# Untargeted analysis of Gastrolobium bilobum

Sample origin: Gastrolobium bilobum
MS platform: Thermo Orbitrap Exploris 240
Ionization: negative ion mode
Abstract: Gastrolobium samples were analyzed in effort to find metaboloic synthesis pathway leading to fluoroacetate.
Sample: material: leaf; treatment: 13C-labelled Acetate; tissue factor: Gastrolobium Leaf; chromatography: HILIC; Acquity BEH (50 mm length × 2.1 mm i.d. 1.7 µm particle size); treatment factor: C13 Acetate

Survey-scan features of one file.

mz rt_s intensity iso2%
349.0898 126 7.2e4 -
194.9885 126 5.8e4 -
220.0076 126 5.4e4 -
234.0233 126 4.4e4 -
505.1775 126 4.9e5 -
376.1097 126 1.5e5 -
313.1141 126 1.3e5 -
227.0604 126 8.5e4 -
226.9964 126 4.8e4 -
184.9843 126 4.4e4 -
281.0878 126 3.8e5 -
349.0753 126 1.6e5 -
197.9632 126 1.1e5 -
363.0909 126 7.9e4 -
57.9757 126 6.4e4 -
204.0855 126 5.9e4 -
327.0310 126 3.7e5 -
155.8741 126 7.3e4 -
224.8036 126 5.0e4 -
145.0619 126 3.7e5 28
406.1051 126 2.5e5 -
281.0369 126 1.3e5 -
225.0616 126 1.0e5 -
349.0242 126 6.6e4 -
319.0649 126 5.4e4 -
213.0493 127 2.4e5 -
359.1072 127 1.3e5 -
273.9786 127 2.9e5 -
120.0316 127 2.4e5 -
290.9524 127 1.4e5 -
365.0213 127 1.1e5 -
239.0653 127 4.7e4 -
473.0890 127 4.6e4 -
547.1878 127 1.0e5 -
146.0346 127 5.7e4 -
99.0088 127 4.7e4 -
318.0807 127 3.8e5 -
172.0227 127 3.3e5 -
189.0130 127 1.3e5 -
240.0100 127 1.1e5 -
203.9600 127 8.8e4 -
207.0511 127 6.7e4 -
311.0224 127 2.4e5 -
231.0599 127 1.8e5 -
290.9689 127 1.1e5 -
389.0926 127 1.1e5 -
288.0313 127 9.8e4 -
258.0706 127 9.7e4 -
345.0914 127 8.2e4 -
189.0402 127 6.0e4 -
327.0934 127 4.5e5 -
341.1088 127 3.2e5 -
302.0719 127 1.6e5 -
248.9217 127 9.0e4 -
454.1203 127 6.9e4 -
192.0537 127 6.0e4 -
357.1039 128 5.3e5 -
243.0346 128 4.8e5 -
401.1300 128 4.1e5 -
355.0459 128 3.8e5 -
371.1196 128 3.3e5 -
325.0776 128 2.2e5 -
441.0711 128 2.1e5 -
236.0776 128 1.8e5 -
448.0313 128 6.5e4 -
57.9832 128 4.9e4 -
209.0303 128 4.0e5 -
238.0428 128 3.4e5 -
249.9423 128 1.9e5 -
355.1107 128 1.3e5 -
571.1204 128 1.2e5 -
401.0940 128 1.2e5 -
267.9529 128 1.1e5 -
143.9520 128 1.0e5 -
189.9403 128 8.7e4 -
229.0013 128 8.4e4 -
389.0577 128 5.5e4 -
301.9484 128 4.0e5 -
274.9725 128 2.3e5 -
186.9341 128 1.6e5 -
385.0851 128 1.1e5 -
203.9367 128 1.1e5 -
157.9314 128 1.1e5 -
142.9444 128 6.8e4 -
317.0100 128 6.1e4 -
141.9364 128 6.0e4 -
527.1562 128 4.4e5 -
549.1384 128 3.5e5 -
289.0404 128 2.0e5 -
339.0370 128 1.4e5 -
341.0952 128 1.3e5 -
111.0087 128 1.3e5 -
309.0689 128 8.3e4 -
319.0258 128 8.0e4 -
362.8757 128 4.7e4 -
176.0444 128 1.9e5 -
173.0091 128 1.4e5 -
175.9417 128 1.3e5 -
291.0697 128 1.0e5 -
129.9364 128 6.5e4 -
89.0356 128 5.3e5 -
425.0758 128 3.4e5 -
158.0207 128 2.1e5 -
129.0193 128 4.0e5 -
307.1007 128 3.0e5 -
438.1115 128 2.0e5 -
115.0149 128 1.6e5 -
365.0658 128 1.1e5 -
72.0091 128 9.8e4 -
493.0738 129 1.2e5 -
527.1187 129 7.6e4 -
186.9814 129 7.3e4 -
161.0456 129 7.2e4 -
113.0357 129 4.1e5 -
135.0299 129 4.0e5 -
87.0088 129 1.8e5 -
297.0312 129 1.8e5 -
100.9336 129 1.0e5 -
349.0364 129 8.8e4 -
195.0332 129 8.8e4 -
115.0037 129 7.7e4 -
168.9711 129 7.3e4 -
393.0630 129 6.9e4 -
397.0701 129 1.3e5 -
404.0274 129 1.2e5 -
193.0352 129 1.0e5 -
114.0196 129 8.3e4 -
134.0563 129 4.9e4 -
101.0244 129 4.7e4 -
439.1169 129 2.5e5 -
483.1181 129 1.2e5 -
99.0088 129 4.7e4 -
353.0691 129 4.2e5 -
363.0245 129 2.7e5 -
449.0724 129 1.1e5 -
105.0193 129 1.1e5 -
230.9712 129 8.8e4 -
281.9859 129 6.5e4 -
376.0555 129 3.2e5 -
216.0237 129 1.7e5 -
317.9798 129 1.6e5 -
267.0210 129 1.4e5 -
388.0216 129 9.7e4 -
517.0601 129 7.3e4 -
333.0417 129 7.2e4 -
345.0916 129 3.5e5 -
227.0558 129 1.4e5 -
116.9285 129 9.7e4 -
192.0537 129 7.5e4 -
276.0337 130 2.4e5 -
405.1016 130 2.0e5 -
322.0632 130 1.9e5 -
230.9408 130 5.8e4 -
302.0879 130 5.2e4 -
300.0814 130 3.1e5 -
383.1320 130 1.6e5 -
344.0824 130 1.6e5 -
332.0187 130 1.1e5 -
401.0933 130 8.3e4 -
142.9445 130 4.7e4 -
355.0459 130 3.6e5 -
332.9859 130 1.4e5 -
359.0451 130 9.9e4 -
425.0759 130 9.3e4 -
180.9813 130 9.3e4 -
141.9365 130 7.1e4 -
293.0993 130 6.6e4 -
337.0634 130 4.8e5 24
128.0353 130 4.1e5 -
286.9741 130 3.8e5 -
383.0844 130 2.0e5 -
185.9474 130 1.5e5 -
231.9434 130 1.4e5 -
325.0776 130 1.2e5 -
174.0884 130 1.1e5 -
369.0003 130 9.3e4 -
265.0567 130 5.8e4 -
390.8704 130 3.4e5 -
188.9416 130 2.4e5 -
237.0617 130 2.3e5 -
102.0560 130 1.8e5 -
347.0185 130 1.5e5 -
245.9711 130 1.5e5 -
431.0920 130 1.3e5 -
354.9611 130 1.0e5 -
68.9958 130 8.0e4 -
235.9265 130 5.8e4 -
129.9364 130 5.4e4 -
214.0333 130 3.1e5 -
360.0913 130 2.5e5 -
165.0360 130 6.4e4 -
196.0546 130 5.8e4 -
168.0280 130 5.4e4 -
189.0404 130 5.1e4 -
311.1097 131 8.5e4 -
215.0325 131 2.6e5 -
191.0445 131 1.8e5 -
236.0151 131 1.6e5 -
293.0491 131 1.4e5 -
242.0517 131 1.4e5 -
448.0312 131 7.9e4 -
68.9958 131 1.1e5 -
190.8424 131 5.2e4 -
191.0464 131 1.9e5 -
118.9926 131 1.9e5 -
230.9710 131 6.8e4 -
335.0087 131 5.6e4 -
82.9719 131 5.5e4 -
92.0097 131 5.0e4 -
191.0517 131 3.6e5 -
273.9787 131 2.0e5 -
461.1511 132 2.5e5 -
182.9778 132 9.4e4 -
399.9713 132 7.1e4 -
289.0399 132 6.4e4 -
349.0751 132 4.4e4 -
269.0879 132 7.1e4 -
533.1727 132 1.8e5 -
404.1048 132 1.4e5 -
379.0855 132 1.0e5 -
455.1019 132 1.0e5 -
290.9811 132 7.8e4 -
365.0217 132 6.1e4 -
249.0148 132 5.0e4 -
90.9998 132 3.7e5 -
387.1144 132 2.0e5 -
290.9524 132 1.3e5 -
344.9790 132 7.2e4 -
182.9804 132 7.2e4 -
395.0181 132 4.4e4 -
406.1051 132 1.2e5 -
401.1300 132 9.6e4 -
547.1883 132 9.2e4 -
201.1358 132 5.8e4 -
146.0347 132 5.8e4 -
68.9959 132 1.1e5 -
190.8883 132 4.7e4 -
240.0806 132 8.4e4 -
227.0594 132 8.2e4 -
469.1171 132 5.7e4 -
394.8910 133 6.7e4 -
100.9336 133 4.8e4 -
398.0319 133 7.0e4 -
190.8425 133 5.4e4 -
194.9886 133 5.3e4 -
330.0444 133 5.1e5 -
525.1207 133 1.9e5 -
158.0459 133 1.4e5 -
547.1031 133 1.1e5 -
68.0016 133 1.1e5 -
248.9217 133 1.0e5 -
175.9419 133 6.7e4 -
420.0138 133 5.6e4 -
299.9191 133 3.8e5 -
454.1202 133 2.5e5 -
202.0358 133 1.4e5 -
361.9819 133 1.2e5 -
68.9958 133 1.1e5 -
218.0670 133 9.3e4 -
476.1022 133 8.8e4 -
429.9690 133 5.9e4 -
305.0128 133 5.7e4 -
364.9417 133 5.6e4 -
184.9843 133 4.3e4 -
352.0262 133 9.2e4 -
356.9796 133 7.9e4 -
347.0346 133 6.7e4 -
255.0551 133 5.3e4 -
132.9918 134 4.4e5 -
243.0180 134 4.1e5 -
535.1879 134 9.0e4 -
292.0057 134 6.2e4 -
226.9964 134 6.1e4 -
105.0193 134 5.0e4 -
317.0549 134 5.0e5 -
173.9262 134 8.0e4 -
414.9234 134 4.5e4 -
288.9546 134 1.7e5 -
406.1203 134 1.4e5 -
146.0346 134 6.7e4 -
311.0055 134 5.4e4 -
343.1246 134 5.1e4 -
379.1013 134 6.1e4 -
93.0079 134 4.9e5 -
327.0311 134 2.7e5 -
248.9604 134 1.5e5 -
389.1302 134 1.2e5 -
316.9480 134 9.5e4 -
180.9730 134 1.1e5 -
328.9038 134 7.2e4 -
358.9683 134 4.6e4 -
144.9918 134 4.3e4 -
326.9034 134 1.3e5 -
394.8908 134 8.9e4 -
335.0596 135 3.9e5 -
403.0470 135 1.4e5 -
459.1355 135 7.5e4 -
481.1174 135 7.4e4 -
352.0498 135 6.3e4 -
366.9972 135 8.7e4 -
471.0347 135 5.5e4 -
455.1020 135 5.8e4 -
387.1146 135 1.7e5 -
404.1046 135 1.3e5 -
68.9959 135 1.1e5 -
533.1724 135 6.2e4 -
128.9595 135 5.3e4 -
377.0856 135 5.1e4 -
187.1201 135 1.1e5 -
182.9991 135 1.0e5 -
163.0248 135 6.2e4 -
98.9068 136 8.2e4 -
469.1175 136 5.9e4 -
164.0717 136 2.4e5 -
401.1300 136 1.3e5 -
418.1202 136 1.2e5 -
193.0354 136 8.4e4 -
547.1882 136 7.8e4 -
316.0416 136 5.4e4 -
276.0239 136 4.4e4 -
129.9758 136 9.4e4 -
146.9660 136 4.3e5 -
68.9959 136 1.2e5 -
367.9064 136 9.6e4 -
247.9601 136 6.0e4 -
238.8701 136 5.1e4 -
358.9684 136 4.4e4 -
197.9632 136 1.9e5 -
250.0181 136 6.7e4 -
180.8997 136 6.6e4 -
155.8742 136 5.5e4 -
182.9804 136 1.0e5 -
221.9996 137 1.0e5 -
346.0757 137 5.3e4 -
251.9892 137 1.1e5 -
200.0176 137 1.1e5 -
231.9552 137 6.9e4 -
186.9342 137 5.1e4 -
221.9028 137 4.5e4 -
133.0142 137 4.4e5 -
324.0937 137 1.2e5 -
272.9582 137 5.7e4 -
299.9425 137 5.2e4 -
357.1040 137 4.5e4 -
305.0491 137 4.4e5 -
233.9295 137 2.1e5 -
355.0460 137 1.6e5 -
248.9219 137 1.4e5 -
194.9465 137 8.6e4 -
249.9423 137 6.1e4 -
138.8601 137 5.7e4 -
185.9474 137 5.5e4 -
231.9167 137 5.5e4 -
209.0303 137 5.4e4 -
168.9812 137 5.3e4 -
414.9239 137 4.3e4 -
136.8631 137 2.8e5 -
362.8754 137 2.5e5 -
230.0072 137 4.9e4 -
192.0232 137 4.9e4 -
96.9696 137 3.9e5 -
164.9571 137 1.3e5 -
159.8868 137 7.3e4 -
332.8694 137 5.5e4 -
311.0151 137 4.5e4 -
227.0327 137 4.4e4 -
289.0327 138 1.7e5 -
363.8761 138 1.2e5 -
237.8977 138 6.1e4 -
161.8845 138 5.1e4 -
314.9052 138 5.1e4 -
360.8808 138 4.7e4 -
226.9963 138 4.6e4 -
218.9652 138 9.0e4 -
88.0040 138 4.9e4 -
216.9286 138 5.8e4 -
394.8908 138 6.4e4 -
160.8421 138 4.5e4 -
264.8818 138 6.5e4 -
182.9988 139 1.0e5 -
196.8944 139 7.1e4 -
187.8611 139 4.9e4 -
328.9040 139 5.0e4 -
146.9659 139 3.7e5 -
277.0372 139 7.2e4 -
240.8708 139 5.7e4 -
197.9632 139 1.5e5 -
327.0310 139 9.3e4 -
255.9874 139 1.2e5 -
68.9959 139 1.1e5 -
227.0579 139 8.0e4 -
182.9846 140 3.0e5 -
222.0496 140 1.4e5 -
191.0673 140 8.6e4 -
170.8709 140 7.5e4 -
136.9099 140 5.2e4 -
172.8678 140 4.9e4 -
207.9186 140 4.5e4 -
180.8997 140 1.2e5 -
349.8672 140 5.8e4 -
